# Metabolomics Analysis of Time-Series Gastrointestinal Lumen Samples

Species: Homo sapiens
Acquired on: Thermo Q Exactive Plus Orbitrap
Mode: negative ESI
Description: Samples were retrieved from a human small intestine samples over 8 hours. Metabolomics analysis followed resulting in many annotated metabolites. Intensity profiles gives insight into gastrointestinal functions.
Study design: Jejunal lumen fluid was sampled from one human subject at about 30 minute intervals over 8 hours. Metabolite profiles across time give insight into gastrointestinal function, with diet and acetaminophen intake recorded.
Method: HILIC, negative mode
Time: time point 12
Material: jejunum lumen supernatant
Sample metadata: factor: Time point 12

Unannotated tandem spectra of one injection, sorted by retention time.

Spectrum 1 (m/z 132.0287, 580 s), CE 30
strong (>30%): 88.039
medium (5-30%): 75.707 80.702 90.676 91.824 94.010 115.002

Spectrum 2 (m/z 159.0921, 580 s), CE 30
strong (>30%): 159.092
medium (5-30%): 96.063 97.069 115.102 140.053 141.059
weak (<5%): 68.035 69.041 73.014 74.020 83.056 84.063 85.069 95.057 98.075 111.074 112.058 112.080 113.064 113.087 121.058 139.047 139.069 140.074

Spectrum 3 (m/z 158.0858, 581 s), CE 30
strong (>30%): 158.086
medium (5-30%): 95.056 96.063 114.096 139.047 140.053
weak (<5%): 99.924 130.894 155.196

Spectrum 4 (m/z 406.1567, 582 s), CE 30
strong (>30%): 332.120 362.134 406.157
medium (5-30%): 98.038 104.034 130.061 131.045 143.046 156.077 174.088 270.120 275.099 288.130 346.136 376.147
weak (<5%): 153.081 181.014 243.772

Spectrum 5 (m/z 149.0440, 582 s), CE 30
strong (>30%): 59.012 66.625 100.413 111.948 117.523 143.601 149.044

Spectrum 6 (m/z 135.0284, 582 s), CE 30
strong (>30%): 91.058
medium (5-30%): 73.025 75.007 116.009 117.015 135.030

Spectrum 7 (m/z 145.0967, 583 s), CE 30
strong (>30%): 145.097
weak (<5%): 63.012 86.140 94.822 109.138 126.773

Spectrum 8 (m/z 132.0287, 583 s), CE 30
strong (>30%): 88.039
medium (5-30%): 51.075 54.884 63.233 78.672 82.690 98.497

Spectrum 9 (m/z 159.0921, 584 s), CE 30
strong (>30%): 159.092
medium (5-30%): 96.063 97.069 115.102 140.053 141.059
weak (<5%): 73.014 74.020 83.055 84.063 95.057 112.080 113.064 139.047 140.075 148.118

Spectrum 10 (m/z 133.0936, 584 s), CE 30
strong (>30%): 133.094
medium (5-30%): 97.974 99.971 108.112 115.002

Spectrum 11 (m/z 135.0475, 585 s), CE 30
strong (>30%): 75.007 91.058
medium (5-30%): 73.025 117.015 135.048
weak (<5%): 72.019 116.009

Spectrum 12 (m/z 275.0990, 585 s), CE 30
strong (>30%): 96.007 104.034 114.018 130.061 160.072 170.056 275.099
medium (5-30%): 70.029 74.023 131.045 154.013 188.066 202.256 245.087

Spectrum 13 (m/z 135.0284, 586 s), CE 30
strong (>30%): 91.058
medium (5-30%): 73.025 75.007 117.015 135.028
weak (<5%): 116.008

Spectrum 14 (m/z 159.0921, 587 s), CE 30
strong (>30%): 159.092
medium (5-30%): 96.063 97.069 115.103 140.053 141.059
weak (<5%): 51.013 84.062 130.982

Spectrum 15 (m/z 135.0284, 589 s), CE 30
strong (>30%): 75.007 91.058
medium (5-30%): 73.025 117.015 135.028

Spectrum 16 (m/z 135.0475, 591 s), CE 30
strong (>30%): 75.007 91.058 135.048
medium (5-30%): 73.025 117.016
weak (<5%): 113.116

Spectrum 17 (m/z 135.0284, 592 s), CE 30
strong (>30%): 75.007 91.058
medium (5-30%): 73.024 117.014 135.029

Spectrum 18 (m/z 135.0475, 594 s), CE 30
strong (>30%): 75.007 91.058
medium (5-30%): 56.019 73.025 117.015 135.048

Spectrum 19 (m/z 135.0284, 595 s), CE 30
strong (>30%): 75.007 91.058
medium (5-30%): 59.012 62.908 116.008 117.015 135.029
weak (<5%): 75.895

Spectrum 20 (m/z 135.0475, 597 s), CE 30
strong (>30%): 75.007 91.058
medium (5-30%): 63.954 83.956 117.015 120.058 135.047

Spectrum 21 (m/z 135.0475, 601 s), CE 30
strong (>30%): 75.007 91.058 135.047
medium (5-30%): 59.012 93.904 117.014

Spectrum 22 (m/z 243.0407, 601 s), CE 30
strong (>30%): 75.012 88.036 122.024 123.030 153.995
medium (5-30%): 64.951 146.961 174.955 243.040
weak (<5%): 166.974 233.033

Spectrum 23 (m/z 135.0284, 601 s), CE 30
strong (>30%): 75.007 91.058
medium (5-30%): 87.052 117.016 135.029

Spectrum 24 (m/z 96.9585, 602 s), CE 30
strong (>30%): 96.959
medium (5-30%): 78.957 79.956

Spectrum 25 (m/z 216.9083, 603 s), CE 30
strong (>30%): 96.958
medium (5-30%): 145.097
weak (<5%): 216.909

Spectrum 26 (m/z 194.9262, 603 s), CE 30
strong (>30%): 96.959
medium (5-30%): 75.007 129.018
weak (<5%): 177.039

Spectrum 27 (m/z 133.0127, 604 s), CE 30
strong (>30%): 71.012 76.881 115.002

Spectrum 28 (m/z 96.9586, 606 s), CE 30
strong (>30%): 96.958
medium (5-30%): 78.957
weak (<5%): 71.912 79.956

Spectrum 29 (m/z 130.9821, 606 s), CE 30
strong (>30%): 60.961 87.135 121.585

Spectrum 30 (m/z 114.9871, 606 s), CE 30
strong (>30%): 102.987

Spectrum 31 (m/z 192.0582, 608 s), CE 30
strong (>30%): 192.058
weak (<5%): 71.097 85.028 86.031 128.042 152.112 164.183 165.152 174.048

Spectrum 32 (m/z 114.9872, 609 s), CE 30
strong (>30%): 102.987

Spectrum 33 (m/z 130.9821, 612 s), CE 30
strong (>30%): 50.406 50.999

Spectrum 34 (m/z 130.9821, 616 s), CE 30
strong (>30%): 118.965 124.205

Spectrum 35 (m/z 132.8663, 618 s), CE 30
strong (>30%): 132.866
weak (<5%): 56.341 64.225 69.643 96.683 101.182 102.591 103.813

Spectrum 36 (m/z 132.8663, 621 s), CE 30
strong (>30%): 132.866
weak (<5%): 52.731 60.899 84.234 88.111 91.616 100.822

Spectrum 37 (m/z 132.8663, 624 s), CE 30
strong (>30%): 132.866
weak (<5%): 50.579 52.911 52.919 109.647 129.694

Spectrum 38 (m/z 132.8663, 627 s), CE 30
strong (>30%): 132.866
weak (<5%): 51.711 118.538 130.082

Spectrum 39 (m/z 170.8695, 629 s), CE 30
strong (>30%): 126.880

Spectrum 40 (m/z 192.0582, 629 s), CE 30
strong (>30%): 192.058
weak (<5%): 72.049 85.028 86.031 94.037 102.947 128.042

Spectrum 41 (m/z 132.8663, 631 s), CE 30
strong (>30%): 132.866
weak (<5%): 54.199 74.554 100.868 111.232 118.613

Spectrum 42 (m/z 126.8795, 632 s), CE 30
strong (>30%): 126.879
medium (5-30%): 59.298 82.984 89.018 106.185

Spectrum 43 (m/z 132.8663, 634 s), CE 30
strong (>30%): 132.866
weak (<5%): 52.520 57.036 70.612 97.487

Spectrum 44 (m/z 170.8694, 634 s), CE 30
strong (>30%): 126.880

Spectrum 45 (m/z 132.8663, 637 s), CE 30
strong (>30%): 132.866
weak (<5%): 50.802 65.018

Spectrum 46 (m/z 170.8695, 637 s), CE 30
strong (>30%): 126.880

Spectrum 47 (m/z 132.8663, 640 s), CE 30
strong (>30%): 132.866
weak (<5%): 51.162 57.624 60.147 74.514 80.612 90.837

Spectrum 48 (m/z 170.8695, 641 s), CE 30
strong (>30%): 126.880

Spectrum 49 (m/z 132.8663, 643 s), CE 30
strong (>30%): 132.866
weak (<5%): 118.296

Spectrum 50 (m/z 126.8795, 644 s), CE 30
strong (>30%): 126.879
medium (5-30%): 82.922
weak (<5%): 73.004

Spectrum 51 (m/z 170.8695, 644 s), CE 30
strong (>30%): 126.880
